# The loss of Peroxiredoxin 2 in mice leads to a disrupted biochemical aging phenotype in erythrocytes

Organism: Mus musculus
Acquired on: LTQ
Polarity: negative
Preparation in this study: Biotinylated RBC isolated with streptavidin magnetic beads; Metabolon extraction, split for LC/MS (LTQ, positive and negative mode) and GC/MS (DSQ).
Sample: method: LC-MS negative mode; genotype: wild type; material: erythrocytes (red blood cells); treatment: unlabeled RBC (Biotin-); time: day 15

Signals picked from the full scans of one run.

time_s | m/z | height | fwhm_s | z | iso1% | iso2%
280 | 156.2 | 1.8e3 | 4 | - | - | -
280 | 502.1 | 1.7e3 | 2 | - | - | -
280 | 202.3 | 1.6e3 | 3 | - | - | -
280 | 479.2 | 1.6e3 | 2 | - | - | -
280 | 455.5 | 1.3e3 | 2 | - | - | -
280 | 518.8 | 1.1e3 | 4 | - | - | -
280 | 554.1 | 1.1e3 | 6 | - | - | -
280 | 452.4 | 9.5e2 | 5 | - | - | -
281 | 462.6 | 1.6e3 | 10 | - | - | -
281 | 500.8 | 1.5e3 | 3 | - | - | -
281 | 368.3 | 1.3e3 | 8 | - | - | -
281 | 670.8 | 1.3e3 | 5 | - | - | -
281 | 525.6 | 1.2e3 | 2 | - | - | -
281 | 672.0 | 1.1e3 | 5 | - | - | -
281 | 517.1 | 9.4e2 | 7 | - | - | -
281 | 344.8 | 1.6e3 | 10 | - | - | -
281 | 406.5 | 1.3e3 | 8 | - | - | -
281 | 618.4 | 1.2e3 | 5 | - | - | -
281 | 486.6 | 1.2e3 | 5 | - | - | -
281 | 591.4 | 1.0e3 | 4 | - | - | -
281 | 616.3 | 1.0e3 | 5 | - | - | -
281 | 607.9 | 9.8e2 | 8 | - | - | -
281 | 366.5 | 9.6e2 | 13 | - | - | -
281 | 411.4 | 9.5e2 | 8 | - | - | -
281 | 568.5 | 9.2e2 | 5 | - | - | -
282 | 288.9 | 5.0e3 | 2 | - | - | -
282 | 440.2 | 4.0e3 | 3 | - | - | -
282 | 372.7 | 2.4e3 | 3 | - | - | -
282 | 407.1 | 1.8e3 | 3 | - | - | -
282 | 348.5 | 1.8e3 | 5 | - | - | -
282 | 394.7 | 1.7e3 | 3 | - | - | -
282 | 478.7 | 1.6e3 | 3 | - | - | -
282 | 388.6 | 1.6e3 | 2 | - | - | -
282 | 550.9 | 1.3e3 | 3 | 1 | 34 | -
282 | 464.9 | 1.1e3 | 5 | - | - | -
282 | 323.2 | 9.8e2 | 5 | - | - | -
282 | 417.6 | 2.7e3 | 3 | - | - | -
282 | 365.4 | 1.7e3 | 16 | - | - | -
282 | 216.2 | 1.6e3 | 10 | - | - | -
282 | 443.0 | 1.5e3 | 6 | - | - | -
282 | 263.1 | 1.3e3 | 13 | - | - | -
282 | 531.7 | 1.2e3 | 3 | 1 | 50 | -
282 | 280.4 | 1.2e3 | 4 | - | - | -
282 | 482.5 | 1.2e3 | 3 | - | - | -
282 | 564.4 | 1.1e3 | 6 | - | - | -
282 | 458.8 | 1.0e3 | 7 | - | - | -
282 | 545.3 | 9.9e2 | 5 | - | - | -
282 | 417.1 | 2.6e3 | 3 | - | - | -
282 | 272.5 | 2.3e3 | 3 | - | - | -
282 | 434.1 | 2.1e3 | 3 | - | - | -
282 | 353.1 | 2.0e3 | 6 | - | - | -
282 | 350.8 | 1.9e3 | 2 | - | - | -
282 | 523.3 | 1.8e3 | 5 | - | - | -
282 | 526.3 | 1.6e3 | 5 | 1 | 36 | 28
282 | 378.5 | 1.5e3 | 3 | - | - | -
282 | 525.0 | 1.3e3 | 2 | - | - | -
282 | 340.3 | 1.3e3 | 2 | - | - | -
282 | 459.6 | 1.3e3 | 5 | - | - | -
282 | 345.6 | 1.3e3 | 6 | - | - | -
282 | 399.7 | 9.2e2 | 4 | - | - | -
283 | 330.5 | 4.3e3 | 19 | - | - | -
283 | 542.3 | 2.1e3 | 5 | - | - | -
283 | 353.5 | 1.6e3 | 5 | - | - | -
283 | 647.9 | 1.3e3 | 5 | 1 | 50 | -
283 | 435.7 | 1.2e3 | 2 | - | - | -
283 | 635.6 | 1.0e3 | 6 | - | - | -
283 | 381.3 | 9.8e2 | 4 | - | - | -
283 | 371.6 | 9.4e2 | 6 | - | - | -
283 | 436.6 | 4.7e3 | 2 | 1 | 29 | -
283 | 192.2 | 2.3e3 | 4 | - | - | -
283 | 268.5 | 2.2e3 | 5 | - | - | -
283 | 325.0 | 2.0e3 | 6 | - | - | -
283 | 504.4 | 2.0e3 | 4 | 1 | 37 | -
283 | 446.6 | 1.2e3 | 10 | - | - | -
283 | 379.1 | 1.1e3 | 4 | - | - | -
283 | 495.1 | 9.2e2 | 1 | - | - | -
284 | 105.9 | 4.8e3 | 4 | - | - | -
284 | 400.9 | 3.2e3 | 18 | - | - | -
284 | 433.0 | 2.4e3 | 2 | - | - | -
284 | 142.3 | 2.1e3 | 8 | - | - | -
284 | 395.3 | 1.6e3 | 3 | - | - | -
284 | 412.9 | 1.6e3 | 5 | - | - | -
284 | 540.2 | 1.0e3 | 4 | - | - | -
284 | 564.9 | 9.4e2 | 7 | - | - | -
284 | 484.6 | 2.2e3 | 5 | - | - | -
284 | 374.4 | 1.5e3 | 3 | - | - | -
284 | 498.3 | 1.3e3 | 5 | - | - | -
284 | 156.2 | 1.1e3 | 4 | - | - | -
284 | 428.7 | 1.1e3 | 6 | - | - | -
284 | 447.8 | 1.1e3 | 3 | - | - | -
284 | 382.4 | 9.8e2 | 5 | - | - | -
284 | 451.6 | 9.5e2 | 2 | - | - | -
285 | 350.4 | 1.9e3 | 3 | - | - | -
285 | 387.7 | 1.5e3 | 3 | - | - | -
285 | 366.3 | 1.4e3 | 5 | - | - | -
285 | 385.0 | 1.3e3 | 5 | - | - | -
285 | 351.4 | 1.1e3 | 7 | - | - | -
285 | 641.2 | 1.1e3 | 4 | - | - | -
285 | 445.4 | 1.1e3 | 4 | - | - | -
285 | 404.6 | 9.8e2 | 8 | - | - | -
285 | 594.1 | 9.3e2 | 4 | - | - | -
285 | 478.6 | 2.0e3 | 2 | - | - | -
285 | 218.1 | 1.3e3 | 10 | - | - | -
285 | 455.9 | 1.0e3 | 4 | - | - | -
285 | 415.5 | 9.7e2 | 3 | - | - | -
285 | 579.9 | 9.1e2 | 2 | - | - | -
286 | 356.7 | 4.1e3 | 27 | - | - | -
286 | 591.9 | 2.2e3 | 5 | - | - | -
286 | 434.5 | 1.4e3 | 2 | - | - | -
286 | 531.9 | 1.1e3 | 3 | - | - | -
286 | 291.2 | 1.1e3 | 10 | - | - | -
286 | 475.6 | 9.5e2 | 5 | - | - | -
286 | 561.4 | 1.2e3 | 2 | - | - | -
286 | 348.0 | 1.1e3 | 6 | - | - | -
286 | 521.9 | 1.0e3 | 3 | - | - | -
286 | 426.6 | 9.3e2 | 7 | - | - | -
287 | 266.3 | 5.3e3 | 3 | - | - | -
287 | 355.3 | 1.4e3 | 6 | - | - | -
287 | 431.4 | 1.3e3 | 8 | - | - | -
287 | 497.6 | 1.0e3 | 4 | - | - | -
287 | 636.1 | 9.9e2 | 3 | - | - | -
287 | 623.6 | 9.3e2 | 3 | - | - | -
287 | 367.5 | 1.6e3 | 10 | - | - | -
287 | 378.7 | 1.4e3 | 5 | - | - | -
287 | 483.1 | 1.3e3 | 2 | - | - | -
287 | 466.7 | 1.2e3 | 14 | - | - | -
287 | 410.6 | 1.0e3 | 4 | - | - | -
287 | 433.5 | 1.0e3 | 4 | - | - | -
287 | 380.6 | 9.3e2 | 5 | - | - | -
287 | 367.8 | 1.6e3 | 5 | - | - | -
287 | 606.6 | 1.3e3 | 10 | 1 | 58 | -
287 | 438.1 | 1.2e3 | 3 | - | - | -
287 | 309.4 | 1.2e3 | 5 | - | - | -
287 | 374.5 | 1.1e3 | 4 | - | - | -
287 | 375.7 | 1.0e3 | 3 | - | - | -
287 | 432.3 | 9.4e2 | 4 | - | - | -
288 | 250.2 | 2.4e3 | 6 | - | - | -
288 | 506.9 | 1.6e3 | 10 | - | - | -
288 | 395.8 | 1.2e3 | 4 | - | - | -
288 | 492.8 | 1.1e3 | 5 | - | - | -
288 | 248.4 | 9.6e2 | 4 | - | - | -
288 | 858.9 | 3.0e3 | 4 | - | - | -
288 | 417.1 | 2.2e3 | 9 | - | - | -
288 | 524.5 | 2.2e3 | 3 | 1 | 52 | -
288 | 353.4 | 1.5e3 | 2 | - | - | -
288 | 484.7 | 1.5e3 | 8 | - | - | -
288 | 564.3 | 1.5e3 | 3 | - | - | -
288 | 409.7 | 1.2e3 | 9 | - | - | -
288 | 518.6 | 1.1e3 | 4 | - | - | -
288 | 302.3 | 9.3e2 | 10 | - | - | -
289 | 478.7 | 1.2e3 | 6 | - | - | -
289 | 401.9 | 1.2e3 | 3 | - | - | -
289 | 389.1 | 1.1e3 | 8 | - | - | -
289 | 539.8 | 1.1e3 | 5 | - | - | -
289 | 546.7 | 9.3e2 | 4 | - | - | -
289 | 380.0 | 6.7e3 | 2 | - | - | -
289 | 418.4 | 4.9e3 | 17 | - | - | -
289 | 441.5 | 3.6e3 | 2 | - | - | -
289 | 392.4 | 2.2e3 | 9 | - | - | -
289 | 420.6 | 1.4e3 | 8 | - | - | -
289 | 427.7 | 1.1e3 | 7 | - | - | -
289 | 496.5 | 1.0e3 | 3 | - | - | -
289 | 453.0 | 1.0e3 | 9 | - | - | -
290 | 382.0 | 3.7e3 | 2 | - | - | -
290 | 372.5 | 2.2e3 | 8 | - | - | -
290 | 442.7 | 1.9e3 | 5 | - | - | -
290 | 382.8 | 1.7e3 | 5 | - | - | -
290 | 379.3 | 1.5e3 | 4 | - | - | -
290 | 519.7 | 1.3e3 | 6 | - | - | -
290 | 873.0 | 1.2e3 | 4 | - | - | -
290 | 428.3 | 9.4e2 | 5 | - | - | -
290 | 508.3 | 9.4e2 | 4 | - | - | -
290 | 334.6 | 6.5e3 | 37 | - | - | -
290 | 282.6 | 3.2e3 | 4 | - | - | -
290 | 258.4 | 1.4e3 | 9 | - | - | -
290 | 502.8 | 1.2e3 | 4 | - | - | -
290 | 405.4 | 1.1e3 | 4 | - | - | -
290 | 450.5 | 1.1e3 | 3 | - | - | -
290 | 586.1 | 1.0e3 | 2 | 1 | 52 | -
290 | 491.7 | 9.2e2 | 4 | - | - | -
291 | 476.5 | 1.8e3 | 12 | - | - | -
291 | 309.3 | 1.5e3 | 5 | - | - | -
291 | 446.3 | 1.5e3 | 5 | - | - | -
291 | 399.6 | 1.4e3 | 5 | - | - | -
291 | 303.6 | 1.3e3 | 8 | - | - | -
291 | 266.4 | 5.9e3 | 2 | - | - | -
291 | 286.6 | 3.0e3 | 15 | - | - | -
291 | 439.9 | 2.5e3 | 3 | - | - | -
291 | 272.9 | 2.3e3 | 4 | - | - | -
291 | 524.2 | 2.1e3 | 8 | - | - | -
291 | 407.7 | 1.6e3 | 5 | 1 | 35 | -
291 | 670.8 | 1.5e3 | 5 | - | - | -
291 | 287.5 | 1.4e3 | 3 | - | - | -
291 | 428.7 | 1.2e3 | 4 | - | - | -
291 | 304.4 | 1.1e3 | 3 | - | - | -
291 | 274.1 | 1.1e3 | 7 | - | - | -
291 | 385.4 | 1.0e3 | 3 | - | - | -
291 | 358.1 | 9.8e2 | 9 | - | - | -
291 | 260.3 | 9.2e2 | 5 | - | - | -
292 | 356.4 | 4.4e3 | 4 | - | - | -
292 | 387.1 | 1.8e3 | 3 | - | - | -
292 | 416.3 | 1.6e3 | 3 | - | - | -
292 | 156.2 | 1.4e3 | 6 | - | - | -
292 | 454.5 | 1.4e3 | 2 | - | - | -
292 | 764.5 | 9.5e2 | 5 | - | - | -
292 | 479.7 | 9.4e2 | 4 | - | - | -
292 | 344.5 | 7.7e3 | 2 | - | - | -
292 | 238.2 | 3.2e3 | 3 | - | - | -
292 | 340.7 | 1.8e3 | 5 | - | - | -
292 | 398.4 | 1.6e3 | 5 | - | - | -
292 | 251.6 | 1.6e3 | 7 | - | - | -
292 | 439.0 | 1.4e3 | 4 | - | - | -
292 | 349.7 | 1.2e3 | 5 | - | - | -
292 | 395.4 | 1.1e3 | 4 | - | - | -
292 | 595.4 | 1.1e3 | 3 | - | - | -
292 | 636.6 | 1.1e3 | 3 | - | - | -
292 | 413.7 | 1.0e3 | 10 | - | - | -
292 | 361.1 | 9.6e2 | 2 | - | - | -
292 | 343.5 | 6.1e3 | 1 | - | - | -
292 | 342.5 | 4.7e3 | 2 | - | - | -
292 | 326.5 | 2.8e3 | 4 | - | - | -
292 | 340.4 | 2.6e3 | 5 | - | - | -
292 | 174.2 | 2.4e3 | 13 | - | - | -
292 | 341.5 | 2.4e3 | 3 | - | - | -
292 | 338.4 | 1.9e3 | 3 | - | - | -
292 | 337.5 | 1.5e3 | 3 | - | - | -
292 | 572.2 | 1.4e3 | 3 | - | - | -
292 | 450.0 | 1.2e3 | 5 | - | - | -
292 | 393.6 | 1.0e3 | 8 | - | - | -
293 | 440.5 | 4.8e3 | 15 | 1 | 24 | -
293 | 265.0 | 3.0e3 | 4 | - | - | -
293 | 327.3 | 2.5e3 | 11 | - | - | -
293 | 323.3 | 1.5e3 | 3 | - | - | -
293 | 280.4 | 1.4e3 | 6 | - | - | -
293 | 490.4 | 1.4e3 | 4 | - | - | -
293 | 410.1 | 1.2e3 | 3 | - | - | -
293 | 321.5 | 1.2e3 | 10 | - | - | -
293 | 513.4 | 1.1e3 | 6 | - | - | -
293 | 562.5 | 1.0e3 | 5 | - | - | -
293 | 387.8 | 1.0e3 | 8 | - | - | -
293 | 417.5 | 2.1e3 | 3 | - | - | -
293 | 370.6 | 2.0e3 | 15 | - | - | -
293 | 456.6 | 1.7e3 | 13 | - | - | -
293 | 233.1 | 1.7e3 | 15 | - | - | -
293 | 484.5 | 1.6e3 | 5 | - | - | -
293 | 516.2 | 1.4e3 | 3 | - | - | -
293 | 322.6 | 1.2e3 | 6 | - | - | -
293 | 497.8 | 1.0e3 | 3 | - | - | -
293 | 473.5 | 9.4e2 | 3 | - | - | -
293 | 459.1 | 9.2e2 | 4 | - | - | -
293 | 634.5 | 9.2e2 | 6 | - | - | -
294 | 310.3 | 1.3e3 | 4 | - | - | -
294 | 518.3 | 1.1e3 | 4 | - | - | -
294 | 512.4 | 9.4e2 | 4 | - | - | -
294 | 356.7 | 4.5e3 | 5 | - | - | -
294 | 460.2 | 1.6e3 | 4 | - | - | -
294 | 429.2 | 1.5e3 | 4 | - | - | -
294 | 348.6 | 1.4e3 | 7 | - | - | -
294 | 467.0 | 1.3e3 | 2 | - | - | -
294 | 374.4 | 1.1e3 | 3 | - | - | -
294 | 613.7 | 9.9e2 | 4 | - | - | -
294 | 612.8 | 9.6e2 | 3 | - | - | -
295 | 447.5 | 1.7e3 | 4 | - | - | -
295 | 414.6 | 1.4e3 | 6 | - | - | -
295 | 324.3 | 1.3e3 | 4 | - | - | -
295 | 608.5 | 1.2e3 | 6 | - | - | -
295 | 366.3 | 1.2e3 | 6 | - | - | -
295 | 639.3 | 1.0e3 | 4 | - | - | -
295 | 368.7 | 9.6e2 | 10 | - | - | -
295 | 396.5 | 2.6e3 | 2 | - | - | -
295 | 110.3 | 2.0e3 | 3 | - | - | -
295 | 520.5 | 1.8e3 | 4 | - | - | -
295 | 369.1 | 1.7e3 | 3 | - | - | -
295 | 686.3 | 1.7e3 | 3 | - | - | -
295 | 669.9 | 1.7e3 | 4 | - | - | -
295 | 471.3 | 1.6e3 | 2 | - | - | -
295 | 370.1 | 1.5e3 | 2 | - | - | -
295 | 503.2 | 9.8e2 | 4 | - | - | -
295 | 250.0 | 6.9e3 | 3 | - | - | -
295 | 209.1 | 6.5e3 | 2 | - | - | -
295 | 147.1 | 5.6e3 | 29 | - | - | -
295 | 302.6 | 5.1e3 | 3 | - | - | -
295 | 226.1 | 4.3e3 | 1 | - | - | -
295 | 461.7 | 4.2e3 | 3 | - | - | -
295 | 579.1 | 4.0e3 | 3 | - | - | -
295 | 670.3 | 4.0e3 | 2 | - | - | -
295 | 247.0 | 3.5e3 | 2 | - | - | -
295 | 379.0 | 3.2e3 | 3 | - | - | -
295 | 574.5 | 2.9e3 | 4 | - | - | -
295 | 437.0 | 2.4e3 | 2 | - | - | -
295 | 352.2 | 2.3e3 | 5 | - | - | -
295 | 457.3 | 2.3e3 | 1 | - | - | -
295 | 406.4 | 2.2e3 | 4 | - | - | -
295 | 596.1 | 2.1e3 | 3 | - | - | -
295 | 656.6 | 1.9e3 | 2 | - | - | -
295 | 735.0 | 1.5e3 | 3 | - | - | -
295 | 642.4 | 1.5e3 | 4 | - | - | -
295 | 448.6 | 1.4e3 | 3 | - | - | -
295 | 492.3 | 1.4e3 | 2 | - | - | -
295 | 232.8 | 1.4e3 | 2 | - | - | -
295 | 451.5 | 1.3e3 | 6 | - | - | -
295 | 415.5 | 1.3e3 | 3 | - | - | -
295 | 545.8 | 1.3e3 | 4 | - | - | -
295 | 347.9 | 1.2e3 | 3 | - | - | -
295 | 409.4 | 1.1e3 | 4 | - | - | -
295 | 844.8 | 1.1e3 | 3 | - | - | -
295 | 470.3 | 1.1e3 | 4 | - | - | -
296 | 251.8 | 9.5e3 | 3 | - | - | -
296 | 235.2 | 9.2e3 | 3 | - | - | -
296 | 210.1 | 6.0e3 | 2 | - | - | -
296 | 379.3 | 5.6e3 | 3 | - | - | -
296 | 606.9 | 5.1e3 | 4 | - | - | -
296 | 287.2 | 4.2e3 | 2 | - | - | -
296 | 364.1 | 3.6e3 | 4 | - | - | -
296 | 575.3 | 3.1e3 | 2 | - | - | -
296 | 294.2 | 2.9e3 | 2 | - | - | -
296 | 202.2 | 2.8e3 | 6 | - | - | -
296 | 643.4 | 2.3e3 | 3 | - | - | -
296 | 551.9 | 2.2e3 | 3 | - | - | -
296 | 392.1 | 2.1e3 | 9 | - | - | -
296 | 592.4 | 2.0e3 | 3 | - | - | -
296 | 398.4 | 1.9e3 | 2 | - | - | -
296 | 522.7 | 1.7e3 | 4 | - | - | -
296 | 489.4 | 1.6e3 | 4 | - | - | -
296 | 362.2 | 1.6e3 | 5 | - | - | -
296 | 390.0 | 1.6e3 | 2 | - | - | -
296 | 525.0 | 1.4e3 | 3 | - | - | -
296 | 315.8 | 1.4e3 | 5 | - | - | -
296 | 499.7 | 1.3e3 | 2 | - | - | -
296 | 465.6 | 1.1e3 | 7 | - | - | -
296 | 502.4 | 6.0e3 | 2 | - | - | -
296 | 114.2 | 4.2e3 | 23 | - | - | -
296 | 302.9 | 3.8e3 | 3 | - | - | -
296 | 794.0 | 3.1e3 | 2 | - | - | -
296 | 363.3 | 3.1e3 | 2 | - | - | -
296 | 624.9 | 2.9e3 | 2 | - | - | -
296 | 685.2 | 2.7e3 | 2 | - | - | -
296 | 630.4 | 2.5e3 | 5 | - | - | -
296 | 508.3 | 2.4e3 | 2 | - | - | -
296 | 291.2 | 2.4e3 | 2 | - | - | -
296 | 204.1 | 2.3e3 | 2 | - | - | -
296 | 507.6 | 2.2e3 | 3 | 1 | 52 | -
296 | 371.0 | 2.1e3 | 4 | - | - | -
296 | 488.9 | 1.9e3 | 2 | - | - | -
296 | 140.2 | 1.8e3 | 10 | - | - | -
296 | 473.1 | 1.6e3 | 5 | - | - | -
296 | 546.6 | 1.6e3 | 4 | - | - | -
296 | 221.3 | 1.5e3 | 6 | - | - | -
296 | 449.5 | 1.5e3 | 4 | - | - | -
296 | 909.9 | 1.4e3 | 2 | - | - | -
296 | 479.4 | 1.2e3 | 3 | - | - | -
296 | 653.4 | 1.0e3 | 3 | - | - | -
296 | 637.4 | 9.3e2 | 6 | - | - | -
297 | 480.1 | 7.0e3 | 2 | - | - | -
297 | 266.4 | 6.0e3 | 2 | - | - | -
297 | 376.2 | 4.2e3 | 2 | 1 | 40 | -
297 | 455.6 | 1.7e3 | 6 | - | - | -
297 | 349.2 | 1.7e3 | 4 | - | - | -
297 | 351.2 | 1.7e3 | 3 | - | - | -
297 | 273.9 | 1.7e3 | 3 | - | - | -
297 | 543.5 | 1.5e3 | 3 | - | - | -
297 | 531.8 | 1.2e3 | 4 | - | - | -
297 | 345.4 | 3.4e3 | 3 | - | - | -
297 | 264.3 | 2.9e3 | 12 | - | - | -
297 | 367.4 | 2.1e3 | 10 | - | - | -
297 | 373.5 | 2.0e3 | 15 | - | - | -
297 | 388.4 | 1.7e3 | 5 | - | - | -
297 | 416.3 | 1.7e3 | 3 | - | - | -
297 | 425.4 | 1.7e3 | 2 | - | - | -
297 | 358.1 | 1.4e3 | 3 | - | - | -
297 | 426.9 | 1.2e3 | 4 | - | - | -
297 | 586.3 | 9.9e2 | 4 | - | - | -
298 | 217.0 | 2.6e3 | 4 | - | - | -
298 | 438.7 | 1.5e3 | 3 | - | - | -
298 | 404.2 | 1.3e3 | 10 | - | - | -
298 | 563.4 | 1.1e3 | 2 | - | - | -
298 | 311.2 | 7.7e3 | 2 | - | - | -
298 | 243.3 | 5.2e3 | 6 | - | - | -
298 | 360.2 | 3.6e3 | 2 | - | - | -
298 | 335.5 | 2.4e3 | 5 | - | - | -
298 | 194.2 | 2.3e3 | 5 | - | - | -
298 | 336.7 | 1.8e3 | 6 | - | - | -
298 | 347.2 | 1.6e3 | 3 | - | - | -
298 | 512.4 | 1.3e3 | 3 | - | - | -
298 | 304.0 | 1.1e3 | 6 | - | - | -
298 | 486.2 | 1.1e3 | 3 | - | - | -
298 | 443.9 | 1.0e3 | 6 | - | - | -
298 | 518.1 | 1.0e3 | 1 | - | - | -
298 | 556.0 | 2.9e3 | 4 | 1 | 31 | -
298 | 435.1 | 1.7e3 | 3 | - | - | -
298 | 493.4 | 1.3e3 | 3 | - | - | -
298 | 467.9 | 1.2e3 | 2 | 1 | 48 | -
298 | 482.4 | 1.2e3 | 3 | - | - | -
298 | 576.2 | 1.1e3 | 2 | - | - | -
298 | 457.7 | 9.4e2 | 2 | - | - | -
299 | 460.9 | 1.8e3 | 3 | - | - | -
299 | 483.7 | 1.5e3 | 5 | - | - | -
299 | 459.3 | 1.3e3 | 4 | - | - | -
299 | 446.0 | 1.1e3 | 1 | - | - | -
299 | 436.2 | 1.1e3 | 11 | - | - | -
